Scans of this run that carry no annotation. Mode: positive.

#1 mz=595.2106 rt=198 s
No.	m/z	norm. int.
1	511.295	11
2	504.047	11
3	465.675	11
4	437.178	10
5	394.204	11
6	366.136	12
7	365.135	36
8	337.103	14
9	314.098	18
10	313.091	71
11	295.080	15
12	291.086	25
13	283.152	12
14	266.144	29
15	265.142	67
16	251.164	21
17	247.130	18
18	221.126	10
19	207.063	16
20	169.048	16
21	163.071	20
22	152.043	23
23	151.038	100
24	149.063	10
25	139.036	10
26	127.037	10
27	123.043	15
28	105.067	16

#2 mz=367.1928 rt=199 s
No.	m/z	norm. int.
1	365.196	4
2	365.133	100
3	310.161	4
4	309.165	10
5	251.122	16

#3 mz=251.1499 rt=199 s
No.	m/z	norm. int.
1	249.144	89
2	233.101	56
3	233.080	61
4	233.028	56
5	218.071	58
6	209.119	61
7	205.175	100
8	191.148	72
9	186.035	75
10	185.092	53
11	175.064	81
12	172.990	53
13	165.091	61
14	163.115	64
15	162.899	69
16	159.082	56
17	158.103	75
18	154.994	61
19	151.076	89
20	146.070	58
21	145.098	53
22	138.063	53
23	121.061	64
24	119.081	53
25	118.057	61
26	105.030	58
27	97.061	53
28	94.070	56

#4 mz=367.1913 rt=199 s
No.	m/z	norm. int.
1	365.190	10
2	365.134	100
3	251.125	7

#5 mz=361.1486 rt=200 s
No.	m/z	norm. int.
1	233.156	4
2	211.069	6
3	195.074	5
4	165.083	6
5	164.076	11
6	163.073	100
7	153.084	6
8	151.074	5
9	106.035	11
10	105.032	49

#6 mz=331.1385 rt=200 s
No.	m/z	norm. int.
1	313.140	10
2	287.127	26
3	285.114	8
4	255.097	9
5	253.121	9
6	253.080	5
7	213.112	6
8	195.080	4
9	189.091	11
10	181.061	6
11	177.090	5
12	165.065	4
13	151.072	14
14	150.060	11
15	149.059	100
16	137.060	5
17	129.071	5
18	105.032	16

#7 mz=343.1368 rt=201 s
No.	m/z	norm. int.
1	327.077	6
2	291.101	6
3	239.070	4
4	237.067	4
5	189.074	7
6	164.078	17
7	163.074	100
8	140.044	4
9	137.057	11
10	106.073	4
11	106.032	7
12	105.032	46
13	99.047	4

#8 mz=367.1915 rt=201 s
No.	m/z	norm. int.
1	365.193	9
2	365.134	100
3	309.163	8
4	251.125	12
5	109.063	5

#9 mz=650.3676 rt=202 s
No.	m/z	norm. int.
1	645.373	8
2	642.885	11
3	642.406	6
4	641.884	11
5	613.312	5
6	594.864	5
7	435.180	6
8	367.219	8
9	365.131	7
10	357.886	6
11	351.183	9
12	338.105	28
13	337.102	100
14	337.005	6
15	307.183	6
16	306.306	6
17	306.147	6
18	305.134	10
19	259.168	5
20	217.086	5
21	201.124	10
22	191.140	6
23	181.047	6
24	177.109	6
25	157.092	5
26	144.087	5
27	143.067	5
28	133.083	5

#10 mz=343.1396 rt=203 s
No.	m/z	norm. int.
1	341.139	5
2	324.109	5
3	307.179	6
4	301.137	5
5	289.173	5
6	271.067	5
7	268.008	5
8	265.077	5
9	251.159	5
10	242.046	4
11	232.119	5
12	217.074	4
13	191.143	4
14	185.119	5
15	181.056	10
16	175.112	5
17	164.076	22
18	163.074	100
19	163.041	6
20	161.006	4
21	149.004	5
22	143.146	5
23	133.098	6
24	121.066	5
25	113.097	5
26	107.046	5
27	106.035	8
28	105.032	63

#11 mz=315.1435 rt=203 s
No.	m/z	norm. int.
1	313.160	100
2	279.136	5
3	177.089	18
4	150.059	6
5	149.058	54
6	131.048	5
7	105.032	19

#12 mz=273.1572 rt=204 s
No.	m/z	norm. int.
1	269.025	8
2	257.246	11
3	254.135	8
4	243.229	8
5	227.109	8
6	203.114	8
7	201.111	100
8	196.990	8
9	184.101	11
10	183.098	43
11	181.105	8
12	177.016	13
13	156.926	8
14	150.066	7
15	149.059	26
16	147.064	16
17	137.095	16
18	131.062	7
19	130.056	7
20	129.052	80
21	125.100	9
22	123.074	7
23	123.007	9
24	111.043	74
25	107.048	8
26	106.038	8
27	105.034	9
28	101.059	21

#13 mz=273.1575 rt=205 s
No.	m/z	norm. int.
1	271.158	12
2	258.071	13
3	255.071	13
4	215.195	13
5	211.044	13
6	202.117	17
7	201.110	100
8	201.079	14
9	197.082	13
10	187.126	12
11	184.102	12
12	183.100	36
13	158.056	12
14	156.996	13
15	155.108	11
16	151.076	13
17	149.054	21
18	147.061	13
19	137.135	14
20	129.053	64
21	126.977	12
22	123.078	12
23	123.011	11
24	119.051	16
25	111.042	48
26	107.862	12
27	104.033	11
28	101.058	44

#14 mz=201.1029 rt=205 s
No.	m/z	norm. int.
1	199.074	5
2	185.063	4
3	184.104	5
4	183.100	13
5	169.064	4
6	165.088	11
7	155.104	9
8	149.069	4
9	148.071	4
10	147.063	5
11	139.074	4
12	137.095	7
13	130.058	7
14	129.052	100
15	122.065	8
16	112.048	6
17	111.043	88
18	109.099	7
19	101.059	24
20	91.050	4

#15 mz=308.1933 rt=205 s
No.	m/z	norm. int.
1	274.172	9
2	273.168	36
3	202.114	17
4	201.111	100
5	183.098	9
6	129.053	14
7	111.042	7

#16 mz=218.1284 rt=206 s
No.	m/z	norm. int.
1	202.114	15
2	201.110	100
3	183.099	18
4	129.053	15
5	111.043	14
6	105.032	8
7	101.059	5

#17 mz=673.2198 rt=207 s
No.	m/z	norm. int.
1	511.196	6
2	344.098	8
3	343.151	12
4	343.100	27
5	332.154	7
6	331.149	26
7	327.159	8
8	325.089	7
9	314.094	13
10	313.139	6
11	313.087	63
12	295.132	9
13	295.080	7
14	267.176	8
15	229.138	6
16	199.058	9
17	189.090	7
18	182.051	17
19	181.048	100
20	169.047	10
21	163.072	20
22	155.071	6
23	153.054	7
24	151.073	7
25	151.037	69
26	149.056	11
27	137.061	9
28	125.059	7

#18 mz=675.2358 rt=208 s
No.	m/z	norm. int.
1	365.134	16
2	337.103	12
3	327.156	11
4	314.093	8
5	313.090	64
6	295.079	11
7	169.048	16
8	163.075	10
9	152.041	9
10	151.037	100
11	149.059	5

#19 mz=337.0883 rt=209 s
No.	m/z	norm. int.
1	335.181	100
2	329.132	18
3	299.088	17
4	287.080	18
5	285.103	18
6	279.149	17
7	257.251	20
8	245.164	22
9	245.074	18
10	234.082	18
11	225.013	21
12	223.165	18
13	223.093	21
14	223.064	18
15	219.108	17
16	217.074	23
17	214.982	18
18	212.085	20
19	211.061	18
20	205.118	15
21	202.129	18
22	199.065	19
23	192.092	18
24	177.085	18
25	150.983	18
26	132.102	18
27	125.055	17

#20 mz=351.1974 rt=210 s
No.	m/z	norm. int.
1	349.197	100
2	349.155	31
3	333.294	33
4	333.199	37
5	331.075	29
6	321.202	37
7	319.192	29
8	315.187	42
9	308.258	35
10	298.160	27
11	293.169	29
12	286.074	27
13	279.175	32
14	275.154	27
15	272.099	31
16	259.065	46
17	259.043	27
18	233.149	31
19	191.055	29
20	183.136	31
21	177.117	27
22	175.046	27
23	167.089	32
24	153.064	28
25	152.050	28
26	149.101	29
27	137.095	28
28	97.063	27

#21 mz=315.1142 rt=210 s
No.	m/z	norm. int.
1	313.159	11
2	313.062	5
3	295.185	4
4	295.078	8
5	283.186	5
6	267.153	4
7	265.092	5
8	249.093	5
9	247.088	4
10	232.131	4
11	226.079	4
12	209.070	5
13	208.051	5
14	198.950	4
15	193.122	5
16	186.105	6
17	177.089	63
18	153.094	4
19	151.063	5
20	150.057	5
21	149.058	100
22	147.119	4
23	130.049	5
24	128.077	5
25	113.058	5
26	107.083	4
27	106.037	11
28	105.034	23

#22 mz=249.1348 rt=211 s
No.	m/z	norm. int.
1	247.154	49
2	247.129	100
3	247.087	41
4	238.112	51
5	237.085	54
6	233.149	54
7	233.065	38
8	232.073	51
9	229.066	54
10	207.100	54
11	206.132	44
12	203.085	59
13	191.055	49
14	183.037	59
15	178.097	62
16	173.047	49
17	167.062	56
18	163.074	54
19	135.080	54
20	133.098	51
21	133.061	49
22	131.087	67
23	121.050	59
24	117.070	54
25	109.065	62

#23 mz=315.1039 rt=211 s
No.	m/z	norm. int.
1	313.161	11
2	311.085	5
3	304.163	5
4	297.196	5
5	295.078	5
6	275.073	8
7	271.139	4
8	269.119	4
9	247.081	7
10	243.101	5
11	232.100	5
12	227.107	5
13	205.119	5
14	198.071	5
15	189.169	5
16	183.099	5
17	178.089	4
18	177.089	31
19	169.097	5
20	152.045	5
21	150.060	8
22	150.005	4
23	149.058	100
24	147.044	5
25	124.971	5
26	110.973	4
27	105.032	30
28	99.081	4

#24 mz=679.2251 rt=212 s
No.	m/z	norm. int.
1	670.101	6
2	539.654	6
3	525.299	7
4	466.469	7
5	396.224	7
6	381.724	7
7	367.142	11
8	366.140	35
9	365.135	100
10	338.105	8
11	337.194	17
12	337.103	64
13	335.180	10
14	324.080	7
15	261.069	6
16	249.127	7
17	248.184	7
18	245.152	9
19	241.168	6
20	237.110	6
21	231.132	6
22	225.100	7
23	221.117	6
24	167.082	6
25	147.078	6
26	143.067	6
27	105.034	6
28	93.072	6

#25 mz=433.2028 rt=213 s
No.	m/z	norm. int.
1	419.196	9
2	379.190	12
3	361.178	44
4	350.181	13
5	349.179	37
6	343.167	11
7	333.182	9
8	326.174	9
9	319.170	10
10	308.172	22
11	307.168	100
12	283.165	8
13	267.136	15
14	255.134	9
15	245.134	12
16	243.170	8
17	233.076	18
18	213.122	15
19	203.069	9
20	189.125	18
21	187.111	33
22	173.096	14
23	149.060	19
24	146.073	9
25	144.054	8
26	131.048	43
27	114.018	8
28	107.047	92

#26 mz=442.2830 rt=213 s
No.	m/z	norm. int.
1	425.272	69
2	411.123	26
3	400.112	28
4	395.698	32
5	385.135	33
6	317.167	29
7	307.170	28
8	297.131	26
9	279.179	26
10	253.135	31
11	234.079	31
12	233.073	55
13	231.072	26
14	215.020	29
15	211.134	31
16	191.130	29
17	182.054	27
18	173.117	40
19	153.086	27
20	149.103	27
21	147.098	100
22	133.085	27
23	130.087	28
24	129.132	31
25	129.089	78
26	117.068	28
27	116.061	27
28	103.075	58

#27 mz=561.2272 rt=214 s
No.	m/z	norm. int.
1	532.711	28
2	509.997	29
3	481.263	34
4	463.267	28
5	463.142	28
6	455.282	27
7	407.078	25
8	403.156	25
9	391.246	30
10	369.147	25
11	365.881	30
12	365.135	100
13	363.220	30
14	358.070	29
15	334.099	29
16	333.104	27
17	319.117	25
18	283.096	30
19	267.790	29
20	267.156	29
21	261.110	28
22	251.092	27
23	233.156	25
24	202.126	28
25	175.070	33
26	168.999	27
27	163.075	30
28	128.059	27

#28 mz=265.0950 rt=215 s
No.	m/z	norm. int.
1	263.123	5
2	247.092	9
3	235.096	5
4	223.093	9
5	218.092	5
6	217.085	38
7	206.088	15
8	205.084	100
9	204.074	5
10	203.070	22
11	192.065	4
12	190.061	38
13	187.075	7
14	174.061	14
15	173.058	55
16	161.053	4
17	145.064	15
18	143.051	4
19	130.037	10
20	129.089	5
21	129.049	4
22	128.061	15
23	127.078	5
24	127.051	6
25	117.070	11
26	115.053	12
27	102.046	7
28	95.083	4

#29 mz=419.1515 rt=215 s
No.	m/z	norm. int.
1	401.156	21
2	384.148	10
3	383.146	25
4	351.122	12
5	339.121	8
6	331.117	18
7	330.108	18
8	323.120	9
9	265.106	34
10	247.093	22
11	235.094	49
12	218.088	12
13	217.084	68
14	206.087	11
15	205.084	100
16	203.067	18
17	202.064	9
18	190.061	24
19	174.062	8
20	173.058	29
21	167.069	36
22	156.055	12
23	155.057	11
24	146.067	11
25	145.064	19
26	128.059	8
27	117.067	15
28	115.053	19

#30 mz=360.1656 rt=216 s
No.	m/z	norm. int.
1	164.079	14
2	163.074	100
3	105.031	25

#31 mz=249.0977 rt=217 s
No.	m/z	norm. int.
1	237.012	69
2	231.108	79
3	225.082	72
4	208.068	97
5	203.060	93
6	193.117	59
7	191.140	72
8	181.017	79
9	179.001	83
10	173.131	72
11	167.041	69
12	161.090	69
13	149.095	100
14	146.036	90
15	145.072	69
16	139.079	76
17	121.098	76
18	117.090	59
19	107.085	65
20	101.054	69
21	96.039	65

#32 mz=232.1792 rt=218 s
No.	m/z	norm. int.
1	225.049	7
2	218.103	7
3	217.107	8
4	214.178	22
5	211.154	7
6	200.060	11
7	197.188	9
8	190.031	8
9	183.034	8
10	175.142	7
11	175.112	8
12	175.075	8
13	171.134	53
14	171.112	8
15	163.069	8
16	160.989	12
17	158.959	8
18	155.066	11
19	138.098	8
20	137.058	8
21	127.111	10
22	107.088	21
23	106.086	100
24	105.032	9
25	101.064	9

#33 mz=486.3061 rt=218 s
No.	m/z	norm. int.
1	483.277	34
2	471.208	51
3	470.296	35
4	449.316	33
5	435.251	33
6	387.198	29
7	384.187	35
8	381.682	36
9	367.251	33
10	365.178	31
11	289.139	29
12	287.063	29
13	279.177	36
14	265.168	46
15	261.104	39
16	254.170	33
17	251.149	30
18	235.157	29
19	217.138	31
20	191.128	75
21	177.115	29
22	173.115	48
23	163.069	30
24	147.099	59
25	133.083	100
26	131.107	33
27	129.085	30
28	103.075	58

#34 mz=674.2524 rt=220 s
No.	m/z	norm. int.
1	631.533	9
2	561.937	10
3	497.889	9
4	469.772	9
5	437.262	9
6	365.133	26
7	344.158	15
8	344.106	9
9	343.154	14
10	343.099	81
11	337.104	22
12	333.160	11
13	331.195	11
14	315.159	18
15	278.168	9
16	203.102	10
17	199.062	18
18	182.054	15
19	181.048	100
20	163.075	16
21	149.056	14
22	141.092	9
23	140.045	21
24	133.092	12
25	125.058	12
26	111.040	8
27	106.075	8
28	105.033	14

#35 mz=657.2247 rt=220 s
No.	m/z	norm. int.
1	574.020	9
2	439.063	9
3	418.119	11
4	415.744	10
5	415.140	17
6	383.743	9
7	347.703	9
8	344.144	9
9	344.109	22
10	343.152	10
11	343.101	55
12	339.148	16
13	338.851	9
14	297.147	14
15	239.135	11
16	232.113	11
17	221.130	11
18	209.076	12
19	206.134	10
20	199.057	18
21	182.052	20
22	181.048	100
23	163.076	12
24	153.056	10
25	140.047	12
26	131.087	16
27	129.071	10
28	125.022	9

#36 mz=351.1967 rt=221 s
No.	m/z	norm. int.
1	349.199	100
2	349.156	94
3	335.111	45
4	329.129	59
5	329.057	45
6	315.198	51
7	309.139	41
8	295.133	51
9	292.098	49
10	281.186	47
11	277.087	49
12	266.040	49
13	255.163	49
14	227.178	43
15	225.144	51
16	219.097	41
17	197.135	49
18	195.088	39
19	187.105	43
20	183.094	49
21	181.073	39
22	168.986	47
23	165.127	47
24	159.060	41
25	154.094	45
26	151.106	43
27	127.076	51
28	123.078	55

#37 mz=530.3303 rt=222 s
No.	m/z	norm. int.
1	513.317	100
2	475.304	32
3	451.164	29
4	447.683	32
5	429.262	29
6	423.122	30
7	415.164	30
8	406.677	34
9	401.139	29
10	379.084	29
11	365.138	32
12	349.176	29
13	337.106	29
14	291.149	43
15	280.183	29
16	273.182	29
17	233.075	73
18	217.080	53
19	217.033	32
20	209.110	29
21	201.051	29
22	173.115	75
23	149.056	47
24	147.103	82
25	143.110	30
26	133.082	30
27	127.073	30
28	103.073	29

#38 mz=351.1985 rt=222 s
No.	m/z	norm. int.
1	349.196	100
2	349.158	21
3	329.186	22
4	325.098	21
5	293.142	22
6	286.108	23
7	273.097	25
8	265.113	28
9	259.209	24
10	256.057	22
11	254.123	24
12	249.143	24
13	240.175	25
14	229.069	44
15	222.121	25
16	209.119	23
17	189.125	27
18	189.090	24
19	189.024	22
20	173.137	22
21	172.013	23
22	155.100	20
23	135.078	20
24	131.083	28
25	119.086	32
26	116.033	20
27	114.097	24
28	105.068	20

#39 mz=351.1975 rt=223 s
No.	m/z	norm. int.
1	349.197	100
2	336.137	21
3	335.136	23
4	333.173	16
5	332.183	20
6	315.192	19
7	315.166	23
8	310.076	19
9	295.116	18
10	293.166	18
11	289.210	18
12	289.176	18
13	275.194	23
14	269.168	19
15	249.108	21
16	243.092	19
17	218.950	18
18	195.099	25
19	164.094	18
20	149.084	25
21	134.100	19
22	133.063	22
23	121.099	20
24	119.081	24
25	115.054	20
26	105.032	24

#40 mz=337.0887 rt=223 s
No.	m/z	norm. int.
1	335.228	22
2	335.180	100
3	317.224	12
4	281.122	12
5	277.110	12
6	253.144	15
7	248.115	12
8	241.242	14
9	233.071	11
10	229.150	14
11	223.052	12
12	209.115	13
13	207.080	12
14	199.172	14
15	187.143	12
16	179.001	14
17	165.088	13
18	156.087	13
19	153.099	17
20	153.055	19
21	151.091	13
22	150.061	14
23	149.059	20
24	131.078	12
25	117.003	12
26	115.046	14
27	108.077	12
28	99.083	11

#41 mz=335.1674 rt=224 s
No.	m/z	norm. int.
1	333.136	34
2	317.146	40
3	309.100	34
4	295.195	37
5	275.124	34
6	271.204	34
7	256.031	40
8	255.157	37
9	249.143	34
10	237.110	40
11	236.085	48
12	235.170	39
13	233.997	34
14	223.141	32
15	209.071	45
16	203.154	45
17	190.081	40
18	183.104	35
19	163.112	42
20	163.074	44
21	151.062	63
22	150.060	100
23	149.057	52
24	137.033	32
25	137.012	34
26	131.960	34
27	106.037	68
28	105.031	44

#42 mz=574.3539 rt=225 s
No.	m/z	norm. int.
1	557.347	22
2	462.766	19
3	451.295	16
4	406.116	18
5	399.123	20
6	376.081	18
7	366.134	21
8	365.135	100
9	346.248	16
10	338.105	16
11	337.102	60
12	292.159	16
13	283.166	18
14	263.126	23
15	261.106	47
16	235.156	17
17	230.118	16
18	228.141	17
19	227.166	20
20	224.182	16
21	207.066	24
22	206.054	16
23	205.128	18
24	147.100	45
25	123.076	27
26	119.083	21
27	103.075	17
28	93.066	16

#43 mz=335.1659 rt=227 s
No.	m/z	norm. int.
1	319.196	26
2	316.071	25
3	299.184	34
4	299.160	26
5	297.073	24
6	286.956	22
7	285.086	25
8	283.210	25
9	279.036	29
10	272.161	26
11	272.096	28
12	246.065	29
13	243.133	25
14	225.148	22
15	215.046	26
16	212.109	30
17	200.068	21
18	188.121	24
19	176.076	25
20	153.128	21
21	152.067	21
22	151.066	48
23	150.060	100
24	149.060	54
25	143.115	28
26	123.118	28
27	111.082	26
28	106.033	26

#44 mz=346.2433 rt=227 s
No.	m/z	norm. int.
1	344.171	7
2	340.181	7
3	329.175	9
4	312.225	26
5	311.219	65
6	293.208	51
7	291.161	9
8	275.202	13
9	257.201	8
10	257.114	6
11	255.186	7
12	227.160	9
13	227.133	7
14	212.173	22
15	211.166	100
16	184.130	7
17	164.077	32
18	163.073	24
19	161.130	8
20	161.095	7
21	155.109	11
22	149.091	9
23	137.093	10
24	133.096	7
25	129.044	6
26	127.110	15
27	105.068	8
28	105.033	9

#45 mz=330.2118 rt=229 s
No.	m/z	norm. int.
1	313.202	6
2	311.061	5
3	297.162	6
4	296.193	11
5	295.187	31
6	294.202	5
7	293.169	5
8	279.189	5
9	279.156	6
10	277.176	5
11	277.133	5
12	275.158	5
13	267.215	5
14	222.076	5
15	212.077	5
16	209.116	29
17	203.077	5
18	185.117	5
19	177.112	5
20	157.085	5
21	150.105	5
22	150.065	9
23	149.058	100
24	149.032	4
25	141.089	5
26	125.058	6
27	105.034	25
28	91.056	5

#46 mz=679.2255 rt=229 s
No.	m/z	norm. int.
1	676.380	5
2	669.345	6
3	605.707	5
4	581.681	5
5	526.325	5
6	456.275	5
7	448.933	6
8	444.273	6
9	409.448	5
10	403.991	6
11	367.136	5
12	366.138	26
13	365.186	5
14	365.135	100
15	360.214	7
16	357.232	7
17	341.190	5
18	338.108	28
19	337.101	63
20	336.189	8
21	335.181	13
22	229.087	5
23	209.093	7
24	193.102	8
25	153.069	5
26	139.073	5
27	131.083	5
28	117.067	12

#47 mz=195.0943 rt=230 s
No.	m/z	norm. int.
1	177.089	8
2	123.043	12
3	106.035	17
4	105.032	100

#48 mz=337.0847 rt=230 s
No.	m/z	norm. int.
1	335.184	100
2	323.222	21
3	321.081	22
4	314.059	25
5	267.026	54
6	253.999	25
7	247.170	22
8	247.048	22
9	242.129	21
10	239.113	22
11	233.137	27
12	223.129	28
13	223.043	25
14	222.951	23
15	218.080	20
16	201.000	20
17	193.185	22
18	193.061	26
19	177.122	24
20	160.986	23
21	155.106	25
22	142.082	21
23	141.114	22
24	135.078	24
25	121.099	21
26	117.072	21
27	106.069	25
28	105.030	37

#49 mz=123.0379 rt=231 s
No.	m/z	norm. int.
1	121.055	7
2	106.034	20
3	105.032	100

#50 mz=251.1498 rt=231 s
No.	m/z	norm. int.
1	249.149	32
2	248.952	30
3	234.146	29
4	233.153	30
5	212.082	35
6	211.134	32
7	205.068	52
8	197.012	32
9	183.067	32
10	179.059	30
11	177.090	33
12	169.121	36
13	105.032	100

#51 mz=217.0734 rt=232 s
No.	m/z	norm. int.
1	215.069	32
2	215.022	29
3	213.030	34
4	201.110	53
5	200.071	32
6	199.094	49
7	197.026	42
8	197.006	37
9	183.100	32
10	182.124	37
11	173.083	31
12	163.110	69
13	155.066	100
14	135.118	42
15	129.053	36
16	127.042	32
17	111.043	31
18	105.070	44
19	105.033	36
20	99.077	36

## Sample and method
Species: Homo sapiens
MS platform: maXis
Material: skin swab
Title: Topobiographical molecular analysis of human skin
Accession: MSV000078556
